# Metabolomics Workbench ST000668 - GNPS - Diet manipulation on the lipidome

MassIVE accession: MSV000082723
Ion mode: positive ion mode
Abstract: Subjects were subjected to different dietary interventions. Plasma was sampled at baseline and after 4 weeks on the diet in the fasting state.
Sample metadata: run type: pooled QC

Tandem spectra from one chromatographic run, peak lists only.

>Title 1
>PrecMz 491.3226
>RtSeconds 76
# Ion m/z  rel. int.
133.0630  31
133.0781  5
135.0794  11
136.0833  11
145.0974  8
184.0704  15
207.1021  14
208.1025  8
231.0989  4
263.1279  5
264.1277  22
277.2157  5
291.1599  11
398.2051  66
398.2462  6
398.2934  8
398.3265  37
425.3378  23
426.8043  6
481.1971  100
481.4333  9
491.3239  70
//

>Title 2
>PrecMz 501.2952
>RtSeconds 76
# Ion m/z  rel. int.
59.0622  100
133.0643  7
134.0677  5
135.0796  6
184.0716  12
207.1017  5
207.1127  4
208.1012  8
247.1327  4
263.1328  6
264.1300  13
291.1609  8
398.2040  49
398.2416  4
398.3270  24
425.3528  13
456.2442  5
481.1984  74
481.2743  5
491.3197  49
491.3555  10
501.2917  52
//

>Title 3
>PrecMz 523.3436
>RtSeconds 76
# Ion m/z  rel. int.
119.0885  4
135.0796  4
184.0717  14
186.0770  4
199.1136  3
208.1026  4
264.1230  8
311.2560  8
398.2040  32
398.3195  24
415.2125  11
425.3399  9
457.2323  32
481.1977  50
491.3146  16
491.3326  16
491.3524  5
491.3795  6
501.2957  54
516.3097  100
516.3595  11
523.3424  38
//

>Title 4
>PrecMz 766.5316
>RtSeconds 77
# Ion m/z  rel. int.
133.0852  4
177.1106  3
291.2314  2
383.2561  3
385.2717  3
415.2549  7
481.1940  4
491.3233  3
501.2863  4
507.2479  37
516.3066  4
526.2935  8
566.3199  100
569.4286  3
586.4521  33
749.5067  6
766.5288  56
//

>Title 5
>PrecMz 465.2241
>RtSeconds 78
# Ion m/z  rel. int.
147.1132  2
159.0217  5
215.0817  4
256.2663  4
274.2741  79
342.2389  4
351.0971  4
371.1944  44
371.2898  2
405.1699  11
424.3404  100
465.2222  38
//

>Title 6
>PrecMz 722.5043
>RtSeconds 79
# Ion m/z  rel. int.
133.0838  3
291.2333  3
337.2711  3
483.2451  41
494.3192  7
499.2200  18
531.2425  16
542.3178  100
558.2931  88
558.3467  3
573.3992  5
590.3202  32
590.4225  14
617.1847  4
705.4647  2
722.4993  31
//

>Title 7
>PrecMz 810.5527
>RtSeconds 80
# Ion m/z  rel. int.
133.0840  4
177.1129  3
247.2030  2
291.2299  6
335.2575  2
337.2695  3
483.2471  48
494.3198  9
499.2197  16
531.2442  18
542.3187  86
542.4231  3
558.2919  100
558.4235  3
573.3992  3
590.3190  41
590.4214  19
617.1731  6
705.4855  9
722.5046  67
793.5323  5
810.5552  69
//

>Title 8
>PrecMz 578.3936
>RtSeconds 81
# Ion m/z  rel. int.
184.0719  29
502.3257  7
504.3323  3
520.3389  100
522.3445  39
550.3243  5
568.3384  67
578.3900  7
//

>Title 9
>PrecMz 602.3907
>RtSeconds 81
# Ion m/z  rel. int.
184.0720  16
451.1628  3
502.3310  8
520.3364  100
522.3431  27
523.2179  6
526.3231  3
544.3353  26
550.3278  4
568.3372  51
578.3864  5
582.2910  31
602.3934  3
//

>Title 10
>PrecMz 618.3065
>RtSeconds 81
# Ion m/z  rel. int.
104.1077  3
184.0719  18
451.1625  6
473.1913  2
502.2537  5
502.3209  8
520.3373  100
522.3430  23
523.2216  8
526.3258  2
533.2460  3
542.3263  3
544.3364  51
550.3300  3
558.2828  8
568.3346  53
578.3824  4
578.3994  4
582.2914  33
602.3250  15
602.3958  4
618.3036  58
//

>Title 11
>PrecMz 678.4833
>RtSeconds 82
# Ion m/z  rel. int.
133.0850  5
177.1110  4
184.0715  6
247.2024  4
291.2317  8
502.2539  7
520.3375  54
522.3425  14
523.2190  6
526.3369  3
544.3369  30
558.2844  11
568.3377  30
582.2936  20
602.3229  8
602.3879  4
617.4225  7
618.1830  12
618.3051  66
634.4487  46
661.4577  13
678.4737  100
//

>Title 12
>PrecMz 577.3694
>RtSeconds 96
# Ion m/z  rel. int.
184.0724  20
185.0752  5
462.2539  2
503.3322  8
521.3409  100
521.4168  5
577.3704  39
//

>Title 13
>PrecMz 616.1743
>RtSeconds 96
# Ion m/z  rel. int.
184.0725  2
503.3311  3
521.3417  31
547.3564  8
557.1616  3
577.3703  31
605.3215  4
605.4202  100
616.1746  25
//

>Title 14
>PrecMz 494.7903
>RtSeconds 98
# Ion m/z  rel. int.
133.0854  12
177.1121  11
195.1203  5
221.1381  3
239.1486  3
283.1737  100
451.3596  23
468.3883  96
//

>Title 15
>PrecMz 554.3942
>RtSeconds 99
# Ion m/z  rel. int.
104.1062  2
184.0724  28
459.2466  6
478.3300  4
496.3385  100
518.3210  10
528.3425  6
534.2931  9
546.3538  76
554.3902  8
//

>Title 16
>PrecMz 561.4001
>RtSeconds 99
# Ion m/z  rel. int.
133.0858  4
177.1109  5
283.1749  2
371.2259  38
478.3255  2
496.3369  20
498.3422  4
521.4173  4
534.2970  2
539.4154  7
546.3517  9
556.4406  100
561.3954  47
//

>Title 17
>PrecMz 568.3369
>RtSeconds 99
# Ion m/z  rel. int.
177.1122  2
371.2254  28
496.3360  18
498.3492  3
509.2596  12
521.4178  2
539.4183  7
546.3528  10
556.4395  85
561.3177  3
561.3950  100
568.3344  39
//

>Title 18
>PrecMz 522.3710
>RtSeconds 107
# Ion m/z  rel. int.
86.0975  2
104.1078  12
124.9995  3
184.0736  100
339.2892  4
424.3630  2
504.3454  30
520.6895  3
//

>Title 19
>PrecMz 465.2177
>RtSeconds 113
# Ion m/z  rel. int.
119.0869  7
131.0841  3
195.1186  3
197.0708  3
220.1239  2
223.1496  3
235.1473  20
236.1485  2
237.1636  3
241.1537  3
319.1903  7
331.1452  12
337.2052  32
367.2823  4
379.2508  13
379.2813  2
409.1109  2
409.3364  3
426.3563  100
465.2151  4
//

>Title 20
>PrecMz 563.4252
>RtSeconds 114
# Ion m/z  rel. int.
339.2470  11
339.2867  5
459.2483  4
485.2607  54
501.2355  5
510.3524  9
518.3192  8
544.3360  100
544.4119  2
560.3073  27
563.4266  41
//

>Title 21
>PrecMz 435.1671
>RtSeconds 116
# Ion m/z  rel. int.
117.0055  4
117.0109  4
133.0847  8
133.1008  4
135.1169  8
147.0230  5
147.1266  5
151.0959  100
153.1755  3
165.0289  4
169.1598  8
183.0422  7
219.1974  3
229.0025  23
238.2205  4
301.2806  3
301.2957  4
319.2917  34
336.3205  27
336.3361  6
379.1038  3
//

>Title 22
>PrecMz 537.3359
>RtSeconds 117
# Ion m/z  rel. int.
146.9815  3
229.0026  2
327.2880  9
371.2422  4
435.1712  2
436.1734  5
473.2629  52
505.3474  4
523.3585  32
532.3372  100
532.3874  11
537.3389  12
//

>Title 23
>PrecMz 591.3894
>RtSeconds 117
# Ion m/z  rel. int.
229.0020  4
327.2888  8
371.2397  2
435.1652  5
436.1699  12
473.2639  45
477.1829  2
492.2351  4
497.3472  3
505.3484  4
523.3600  33
532.3360  100
537.2942  2
537.3391  30
537.4144  2
591.3866  91
//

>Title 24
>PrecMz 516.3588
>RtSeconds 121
# Ion m/z  rel. int.
179.0302  2
239.1449  2
283.1741  52
376.3111  3
413.2590  3
443.2509  18
457.2840  22
465.3745  21
482.3583  44
482.4034  100
502.2849  3
502.3253  41
516.3625  60
//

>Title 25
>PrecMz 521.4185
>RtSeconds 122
# Ion m/z  rel. int.
184.0730  10
195.0426  5
213.0513  13
259.0112  16
283.1738  30
327.2859  6
401.1955  3
409.1127  3
413.2676  6
443.2525  17
448.1997  4
457.2890  44
465.1778  47
465.3759  19
482.3567  34
482.4033  96
502.3238  33
503.4146  11
504.2595  13
510.3508  15
516.3611  100
521.4182  10
//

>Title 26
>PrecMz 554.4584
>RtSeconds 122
# Ion m/z  rel. int.
184.0716  23
213.0505  16
259.0112  33
283.1739  29
327.2035  14
443.2510  21
457.2862  39
465.1788  84
465.3758  14
473.2648  13
482.3616  35
482.4034  100
496.3375  19
502.3247  30
504.2582  19
509.1864  13
510.3542  22
516.3626  98
521.3401  34
521.4176  17
532.3359  17
554.4602  86
//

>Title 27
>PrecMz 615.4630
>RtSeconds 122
# Ion m/z  rel. int.
133.0849  49
134.0890  15
177.1109  25
327.2006  17
415.2537  67
416.2560  79
451.2151  13
457.2891  30
465.1787  53
465.3784  13
482.3606  21
482.4034  52
496.3367  19
502.3235  22
510.3560  16
516.3627  61
521.3407  18
532.3352  15
533.3411  13
554.2559  84
554.4614  100
598.4644  21
//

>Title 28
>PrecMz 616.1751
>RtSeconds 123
# Ion m/z  rel. int.
133.0861  15
177.1116  17
178.1170  9
415.2532  61
416.2570  80
417.2557  14
451.2141  10
457.2879  8
465.1816  20
482.3505  8
482.4033  22
502.3253  12
509.1911  9
516.3589  22
521.3411  8
532.3382  8
533.3353  11
554.2556  43
554.4636  44
557.1620  12
598.4618  19
616.1763  100
//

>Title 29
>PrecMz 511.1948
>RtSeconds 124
# Ion m/z  rel. int.
104.1074  10
105.1104  2
124.9995  4
184.0734  100
185.0762  12
327.2890  4
328.2923  2
455.1343  3
492.3436  12
493.3472  20
511.1991  4
//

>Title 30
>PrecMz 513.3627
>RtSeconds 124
# Ion m/z  rel. int.
124.9993  2
184.0728  34
185.0763  9
493.3457  11
510.3540  9
511.3586  100
513.3654  13
//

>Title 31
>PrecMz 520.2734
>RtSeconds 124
# Ion m/z  rel. int.
184.0721  19
185.0754  5
186.0750  2
447.1954  2
493.3472  10
503.2571  7
510.3509  10
511.3568  100
513.3640  17
//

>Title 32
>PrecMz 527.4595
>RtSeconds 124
# Ion m/z  rel. int.
89.0605  6
133.0853  23
134.0883  6
177.1117  8
178.1150  3
184.0725  13
185.0763  3
313.1197  3
327.2011  40
328.2046  41
328.2942  2
447.1943  5
493.3473  12
503.2559  11
510.1907  5
510.3531  8
510.4067  14
511.3592  100
513.2103  3
513.3634  17
520.3380  10
//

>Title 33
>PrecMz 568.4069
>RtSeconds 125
# Ion m/z  rel. int.
184.0725  9
327.2020  5
328.2052  4
456.1387  3
492.3480  4
510.3526  48
510.3981  6
511.3541  14
512.2007  7
513.3586  5
527.4330  30
531.2734  17
531.3839  49
547.2675  43
547.3618  18
553.2552  100
568.3998  4
//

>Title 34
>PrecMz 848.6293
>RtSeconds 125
# Ion m/z  rel. int.
263.1260  2
397.2025  3
531.2728  26
570.4546  7
576.3301  45
589.3264  100
635.3844  3
848.6313  36
//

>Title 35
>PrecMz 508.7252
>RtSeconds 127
# Ion m/z  rel. int.
147.0197  11
165.0312  7
175.0150  3
223.0505  5
241.0614  5
271.2054  3
279.1150  4
321.0284  54
335.1764  7
377.0898  100
433.1526  64
437.1468  4
443.3338  3
487.3602  6
489.2147  59
491.2202  2
493.2041  3
506.2401  10
506.3593  3
//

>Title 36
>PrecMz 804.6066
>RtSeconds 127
# Ion m/z  rel. int.
119.0853  11
133.0639  4
133.0852  4
177.1111  2
263.1265  13
307.1166  2
397.1993  8
411.1780  5
531.2722  87
548.3010  12
548.3675  3
591.3578  10
804.6005  100
//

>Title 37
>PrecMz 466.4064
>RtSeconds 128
# Ion m/z  rel. int.
133.0853  9
177.1118  6
195.1211  4
239.1491  100
421.3526  36
438.3777  71
466.4105  10
//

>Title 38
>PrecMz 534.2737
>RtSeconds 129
# Ion m/z  rel. int.
133.0864  2
177.1116  3
239.1488  3
244.9978  4
321.0282  9
327.2016  28
335.1744  2
377.0904  22
421.3531  4
433.1542  100
438.3764  7
453.1208  3
475.2736  3
478.2094  3
489.2163  11
509.1837  10
509.4034  6
526.4305  61
534.2746  46
//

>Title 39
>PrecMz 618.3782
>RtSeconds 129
# Ion m/z  rel. int.
88.1131  31
244.9981  2
321.0291  4
327.2014  4
335.1749  1
377.0907  9
433.1532  42
438.3796  2
475.2654  2
478.2112  1
489.2147  3
493.2131  2
509.1862  3
509.4023  2
526.4310  15
531.2750  1
534.2739  18
534.3431  4
618.3788  100
//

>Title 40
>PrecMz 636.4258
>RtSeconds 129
# Ion m/z  rel. int.
184.0726  8
377.0919  3
433.1534  12
526.4299  6
534.2730  6
618.3771  100
618.4756  22
636.4221  19
//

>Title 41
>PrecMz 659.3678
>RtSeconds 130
# Ion m/z  rel. int.
129.1013  6
184.0731  17
377.0862  2
433.1545  10
526.4289  6
534.2733  7
554.2604  2
618.3765  100
618.4757  19
636.1848  2
636.4213  42
636.4927  4
//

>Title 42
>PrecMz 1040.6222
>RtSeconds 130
# Ion m/z  rel. int.
503.3062  5
510.3562  100
618.3777  2
716.5519  30
1040.6227  16
//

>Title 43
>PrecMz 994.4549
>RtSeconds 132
# Ion m/z  rel. int.
377.0906  7
433.1523  20
489.2155  50
506.2418  19
547.3304  12
760.5759  100
865.2974  6
921.3604  4
977.4253  5
994.4490  21
//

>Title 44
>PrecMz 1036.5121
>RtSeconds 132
# Ion m/z  rel. int.
119.0851  3
397.2001  5
411.1790  2
433.1525  3
489.2153  10
506.2415  4
531.2737  100
547.2682  3
548.2994  47
760.5746  6
994.4481  6
1036.5077  34
//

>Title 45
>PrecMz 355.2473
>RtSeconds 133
# Ion m/z  rel. int.
295.1909  14
301.2086  100
313.2048  88
331.2158  96
//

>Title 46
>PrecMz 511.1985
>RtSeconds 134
# Ion m/z  rel. int.
104.1073  5
125.0004  4
184.0731  98
185.0757  7
258.1093  2
327.2896  5
377.3239  2
394.3535  3
399.3085  20
433.2733  2
455.1355  31
473.1475  2
492.3423  27
493.3499  10
508.7152  2
511.1988  100
//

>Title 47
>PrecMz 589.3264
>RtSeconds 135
# Ion m/z  rel. int.
59.0629  20
119.0854  2
133.0645  1
263.1258  4
307.1182  1
397.1994  3
411.1809  2
510.3574  1
511.3574  1
531.2733  23
553.2551  28
576.3293  28
589.3267  100
//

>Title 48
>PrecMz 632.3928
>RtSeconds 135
# Ion m/z  rel. int.
102.1280  2
531.2742  15
553.2549  18
576.3311  18
589.3270  100
589.4313  9
632.3923  5
//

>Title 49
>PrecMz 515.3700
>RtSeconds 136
# Ion m/z  rel. int.
147.0204  8
165.0304  8
175.0150  2
241.0617  3
321.0284  42
335.1751  4
377.0907  100
381.0857  3
433.1525  64
437.1483  3
489.2155  90
493.2094  3
506.2426  16
506.3557  7
515.3683  7
//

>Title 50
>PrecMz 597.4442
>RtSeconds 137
# Ion m/z  rel. int.
139.1114  4
263.1292  3
391.3605  2
397.1956  4
411.1740  5
524.3671  8
531.2703  100
548.2715  2
548.2943  9
559.4772  6
560.4754  7
569.2294  38
569.4170  9
577.4839  15
579.4345  2
579.5021  4
595.3536  3
595.4340  20
595.4808  12
597.4490  37
//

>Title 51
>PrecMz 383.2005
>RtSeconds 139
# Ion m/z  rel. int.
57.0724  3
119.0840  10
133.0861  4
147.1161  3
151.0963  100
301.2138  3
333.2988  22
350.2982  2
350.3278  14
383.1982  36
//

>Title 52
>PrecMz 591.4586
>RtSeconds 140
# Ion m/z  rel. int.
59.0626  3
133.0854  2
177.1112  3
371.2281  28
567.4466  4
577.3362  3
584.4730  100
591.4558  24
//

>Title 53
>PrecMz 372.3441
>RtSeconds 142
# Ion m/z  rel. int.
133.1017  3
135.1148  3
137.1326  2
147.1150  3
163.1501  2
245.2254  8
263.2370  17
283.2624  100
294.2092  3
311.1377  3
311.2552  100
337.2708  9
337.3133  4
355.1103  4
355.2821  7
355.3233  4
372.3459  95
//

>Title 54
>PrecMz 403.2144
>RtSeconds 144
# Ion m/z  rel. int.
149.0228  100
167.0320  19
189.1311  3
191.0703  10
209.0793  7
279.1591  8
289.2491  4
331.1411  3
343.2010  3
361.2006  3
391.2244  3
391.2824  17
391.3561  4
403.2088  24
//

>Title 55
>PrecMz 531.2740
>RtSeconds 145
# Ion m/z  rel. int.
117.0698  3
119.0850  100
133.0644  21
135.0787  3
149.0236  20
167.0331  4
191.0690  5
209.0798  4
235.1482  3
263.1268  6
307.1198  3
391.2805  7
391.3033  3
391.3524  4
397.1999  6
403.2093  14
403.2935  3
403.3138  3
411.1803  5
463.2752  3
472.3042  8
531.2742  55
//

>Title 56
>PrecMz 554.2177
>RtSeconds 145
# Ion m/z  rel. int.
119.0846  3
133.0642  11
147.0199  3
149.0225  7
209.0822  5
235.1467  5
263.1274  10
307.1195  5
321.0292  7
377.0913  23
391.2819  5
391.3535  4
397.2004  11
403.2119  12
403.3536  4
411.1803  10
421.2253  3
433.1534  14
472.3083  13
531.2723  100
531.3799  47
537.1906  31
//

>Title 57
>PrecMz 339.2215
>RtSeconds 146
# Ion m/z  rel. int.
137.0239  8
327.0764  12
327.0994  6
327.2263  100
327.3471  12
//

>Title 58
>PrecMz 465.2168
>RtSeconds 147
# Ion m/z  rel. int.
149.0243  3
149.1353  3
152.0593  3
223.1436  13
235.1487  18
317.2836  3
321.1929  3
321.2085  10
327.0815  7
327.0892  5
327.2029  4
327.2264  55
331.1441  15
335.2953  14
339.2193  100
340.2340  4
352.3192  17
357.2313  11
381.1932  10
381.2655  15
381.2881  4
381.3151  3
//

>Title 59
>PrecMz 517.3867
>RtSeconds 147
# Ion m/z  rel. int.
197.0698  9
220.1222  30
223.1470  21
235.1473  76
237.1606  15
283.1679  12
303.2220  13
321.1998  10
327.0760  14
327.2248  85
327.2519  10
331.1433  64
339.2189  90
341.3042  100
357.2311  10
381.2660  62
441.3284  12
464.3113  22
465.2253  29
482.3201  69
482.4025  17
517.3848  48
//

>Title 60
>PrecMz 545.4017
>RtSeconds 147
# Ion m/z  rel. int.
124.9989  5
184.0728  100
258.1101  2
341.3053  6
447.2849  3
506.3591  24
524.3690  94
545.4025  47
//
